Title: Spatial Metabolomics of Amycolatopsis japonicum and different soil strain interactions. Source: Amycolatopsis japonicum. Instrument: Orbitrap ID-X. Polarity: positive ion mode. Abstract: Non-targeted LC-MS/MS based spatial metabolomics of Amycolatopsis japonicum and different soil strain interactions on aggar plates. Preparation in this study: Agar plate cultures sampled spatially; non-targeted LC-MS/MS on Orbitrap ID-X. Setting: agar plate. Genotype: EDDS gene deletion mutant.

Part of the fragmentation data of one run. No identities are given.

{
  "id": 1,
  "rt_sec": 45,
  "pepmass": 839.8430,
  "mz": [90.976, 122.924, 124.923, 158.964, 159.967, 226.952, 227.955, 242.926, 294.938, 359.878, 362.927, 363.930, 370.004, 430.915, 431.918, 499.907, 510.444],
  "rel_int": [18, 6, 3, 38, 7, 100, 29, 3, 2, 2, 19, 16, 2, 25, 20, 4, 2]
}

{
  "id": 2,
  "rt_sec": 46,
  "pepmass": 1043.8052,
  "mz": [122.924, 124.922, 158.964, 165.094, 226.952, 227.956, 242.926, 258.900, 260.899, 362.927, 363.927, 430.915, 431.918, 498.900, 499.906, 566.890, 600.541, 858.051],
  "rel_int": [22, 14, 20, 5, 100, 29, 16, 12, 10, 20, 8, 29, 23, 9, 10, 8, 6, 7]
}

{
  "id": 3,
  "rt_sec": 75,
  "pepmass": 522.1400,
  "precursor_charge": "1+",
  "mz": [102.055, 166.051, 194.046, 209.056, 212.057, 229.083, 229.169, 313.105, 323.092, 341.100, 359.112, 393.099, 522.137],
  "rel_int": [4, 4, 4, 7, 13, 6, 3, 8, 4, 11, 100, 7, 5]
}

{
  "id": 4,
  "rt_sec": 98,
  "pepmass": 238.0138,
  "mz": [55.934, 72.937, 80.049, 85.028, 90.948, 115.955, 125.047, 129.971, 131.951, 133.966, 136.039, 147.982, 148.039, 164.071, 165.992, 174.056, 177.992, 192.065],
  "rel_int": [9, 5, 5, 8, 6, 6, 8, 5, 4, 9, 12, 4, 13, 39, 4, 4, 7, 100]
}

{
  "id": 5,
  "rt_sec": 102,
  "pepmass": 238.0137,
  "mz": [55.934, 72.937, 80.049, 115.956, 119.049, 122.061, 124.039, 125.047, 133.966, 136.039, 146.060, 147.044, 147.982, 148.039, 150.055, 164.071, 177.993, 192.066],
  "rel_int": [5, 3, 6, 3, 4, 3, 3, 8, 6, 14, 3, 3, 3, 16, 5, 32, 4, 100]
}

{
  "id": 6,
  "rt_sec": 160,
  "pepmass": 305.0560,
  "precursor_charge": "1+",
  "mz": [131.974, 132.982, 154.888, 157.990, 169.019, 176.000, 186.022, 187.029],
  "rel_int": [18, 11, 6, 13, 100, 6, 31, 74]
}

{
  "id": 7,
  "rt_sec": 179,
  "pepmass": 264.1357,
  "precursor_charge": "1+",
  "mz": [123.092, 124.096, 135.093, 136.096, 137.099, 227.000],
  "rel_int": [3, 4, 100, 66, 36, 2]
}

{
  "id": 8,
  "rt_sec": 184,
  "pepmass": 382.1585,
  "mz": [110.071, 221.128, 249.124, 251.116, 267.131, 269.162, 281.352],
  "rel_int": [100, 11, 7, 8, 13, 7, 6]
}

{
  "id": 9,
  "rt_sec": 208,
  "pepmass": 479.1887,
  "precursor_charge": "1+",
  "mz": [114.150, 146.036, 163.063, 164.046, 175.063, 177.088, 208.037, 219.052, 231.126, 231.148, 259.122, 275.116, 303.110, 388.774, 417.190],
  "rel_int": [6, 9, 9, 44, 8, 21, 32, 6, 100, 8, 15, 80, 8, 6, 6]
}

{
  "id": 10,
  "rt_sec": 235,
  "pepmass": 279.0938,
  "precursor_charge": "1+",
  "mz": [86.096, 120.081, 149.023, 173.051, 201.048, 219.057, 279.094],
  "rel_int": [4, 100, 11, 4, 4, 48, 32]
}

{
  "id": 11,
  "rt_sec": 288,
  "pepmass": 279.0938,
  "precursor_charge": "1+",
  "mz": [86.096, 99.100, 149.023, 219.057, 239.041, 279.094],
  "rel_int": [17, 5, 22, 100, 6, 90]
}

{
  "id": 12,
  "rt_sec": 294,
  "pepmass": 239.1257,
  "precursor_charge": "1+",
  "mz": [55.935, 89.060, 94.029, 129.945, 202.234, 239.127],
  "rel_int": [13, 14, 11, 6, 6, 100]
}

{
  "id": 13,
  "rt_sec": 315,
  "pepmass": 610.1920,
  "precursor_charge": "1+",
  "mz": [86.060, 87.064, 132.066, 133.070, 176.093, 450.381],
  "rel_int": [20, 4, 100, 21, 4, 2]
}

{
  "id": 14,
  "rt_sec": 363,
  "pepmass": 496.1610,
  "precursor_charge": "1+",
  "mz": [74.060, 118.087, 305.084, 361.074, 379.085],
  "rel_int": [100, 85, 5, 17, 14]
}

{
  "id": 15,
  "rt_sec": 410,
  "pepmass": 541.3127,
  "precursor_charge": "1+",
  "mz": [134.871, 141.066, 155.010, 299.260, 339.193, 541.315],
  "rel_int": [4, 100, 19, 9, 17, 19]
}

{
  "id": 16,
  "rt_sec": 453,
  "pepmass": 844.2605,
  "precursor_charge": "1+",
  "mz": [95.985, 118.086, 280.985, 308.091, 308.131, 329.082, 347.092, 359.091, 464.171, 615.394],
  "rel_int": [5, 100, 10, 10, 11, 29, 29, 38, 28, 10]
}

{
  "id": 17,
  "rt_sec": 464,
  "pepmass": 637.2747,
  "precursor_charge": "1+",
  "mz": [97.101, 98.984, 155.010, 185.098, 186.102, 211.036, 291.002, 301.033, 311.258, 541.156, 593.302],
  "rel_int": [4, 4, 14, 31, 11, 5, 4, 3, 100, 3, 6]
}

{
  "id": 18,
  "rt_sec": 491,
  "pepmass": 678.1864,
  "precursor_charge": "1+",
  "mz": [268.891, 289.906, 299.221, 299.259, 305.900, 306.908, 323.910, 324.917, 361.926, 379.937, 527.384, 586.143],
  "rel_int": [10, 7, 6, 100, 49, 62, 39, 15, 43, 19, 5, 13]
}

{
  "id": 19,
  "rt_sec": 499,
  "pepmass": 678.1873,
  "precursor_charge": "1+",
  "mz": [91.056, 95.086, 267.883, 268.892, 285.893, 299.259, 305.900, 306.908, 319.913, 323.910, 324.917, 361.926, 379.937, 528.103, 530.116, 537.487, 548.128, 586.141],
  "rel_int": [3, 6, 4, 5, 5, 100, 48, 59, 6, 36, 23, 55, 14, 4, 4, 5, 4, 9]
}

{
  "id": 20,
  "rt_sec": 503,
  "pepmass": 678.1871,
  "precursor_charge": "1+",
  "mz": [81.070, 95.086, 267.883, 268.891, 289.905, 294.973, 299.259, 299.295, 305.900, 306.908, 319.916, 323.910, 324.918, 348.918, 361.925, 379.936, 530.109, 586.140],
  "rel_int": [4, 6, 5, 8, 4, 4, 100, 7, 49, 56, 8, 48, 17, 5, 44, 23, 4, 11]
}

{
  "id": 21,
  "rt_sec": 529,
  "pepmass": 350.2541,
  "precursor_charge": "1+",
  "mz": [87.062, 91.021, 105.073, 107.052, 109.031, 110.901, 115.094, 117.073, 133.031, 133.104, 135.084, 143.089, 156.120, 171.120, 268.104],
  "rel_int": [25, 20, 48, 7, 23, 5, 68, 8, 6, 85, 24, 65, 8, 100, 6]
}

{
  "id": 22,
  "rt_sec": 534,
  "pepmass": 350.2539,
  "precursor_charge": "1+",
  "mz": [87.062, 91.021, 103.057, 105.073, 107.052, 109.032, 115.094, 133.104, 135.084, 143.089, 156.121, 171.120, 197.907, 218.158, 325.817],
  "rel_int": [26, 17, 5, 45, 11, 11, 66, 94, 26, 60, 6, 100, 4, 6, 5]
}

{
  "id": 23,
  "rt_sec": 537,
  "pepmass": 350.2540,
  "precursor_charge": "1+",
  "mz": [87.062, 91.021, 97.022, 103.058, 105.073, 107.052, 109.032, 115.094, 133.104, 135.083, 143.089, 156.121, 157.975, 171.120, 199.077, 218.158, 240.105, 299.674],
  "rel_int": [20, 20, 4, 4, 54, 12, 18, 80, 99, 26, 72, 8, 4, 100, 5, 8, 5, 4]
}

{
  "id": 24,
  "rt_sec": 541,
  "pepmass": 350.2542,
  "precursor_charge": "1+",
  "mz": [87.062, 91.021, 93.036, 105.073, 107.052, 109.031, 115.094, 121.068, 128.088, 133.104, 135.083, 143.089, 151.115, 156.120, 171.120, 218.158, 270.874],
  "rel_int": [4, 6, 4, 41, 7, 21, 15, 5, 4, 100, 20, 44, 3, 10, 72, 6, 3]
}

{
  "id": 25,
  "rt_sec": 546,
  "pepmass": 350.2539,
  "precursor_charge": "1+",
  "mz": [62.989, 91.020, 93.036, 105.073, 107.052, 109.031, 115.094, 121.067, 128.088, 133.104, 135.083, 143.089, 144.120, 151.115, 156.120, 171.120, 218.156, 350.257],
  "rel_int": [2, 5, 3, 43, 7, 19, 16, 5, 3, 100, 18, 44, 2, 4, 9, 70, 4, 2]
}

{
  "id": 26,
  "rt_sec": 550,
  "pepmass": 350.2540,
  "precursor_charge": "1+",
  "mz": [77.042, 87.062, 91.021, 93.036, 105.073, 107.052, 109.031, 115.094, 121.068, 133.104, 135.083, 143.089, 151.115, 156.120, 171.120, 218.157, 234.877, 350.257],
  "rel_int": [3, 3, 4, 2, 43, 7, 18, 13, 3, 100, 14, 47, 2, 8, 69, 3, 2, 3]
}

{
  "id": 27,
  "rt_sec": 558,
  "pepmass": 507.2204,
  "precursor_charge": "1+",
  "mz": [176.992, 195.003, 313.275, 507.216],
  "rel_int": [9, 100, 27, 15]
}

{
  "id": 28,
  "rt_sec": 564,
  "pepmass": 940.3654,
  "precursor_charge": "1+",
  "mz": [99.001, 118.086, 125.081, 256.930, 347.175, 375.171, 398.318, 407.197, 408.206, 623.128, 773.250, 791.259, 805.284, 823.287, 940.366],
  "rel_int": [3, 49, 3, 5, 7, 40, 4, 26, 6, 6, 8, 11, 7, 100, 7]
}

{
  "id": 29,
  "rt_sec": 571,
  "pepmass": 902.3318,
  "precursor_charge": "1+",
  "mz": [118.086, 118.094, 251.080, 344.151, 347.175, 375.171, 376.177, 407.197, 408.205, 785.253],
  "rel_int": [18, 3, 6, 5, 12, 100, 9, 45, 33, 36]
}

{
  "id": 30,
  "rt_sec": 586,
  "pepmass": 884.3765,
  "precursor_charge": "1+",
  "mz": [118.086, 251.080, 276.089, 277.098, 330.173, 358.167, 361.190, 362.156, 362.200, 363.207, 389.186, 390.194, 421.212, 422.220, 595.150, 735.267, 767.295],
  "rel_int": [30, 3, 2, 2, 11, 15, 12, 2, 6, 2, 96, 17, 62, 100, 2, 6, 23]
}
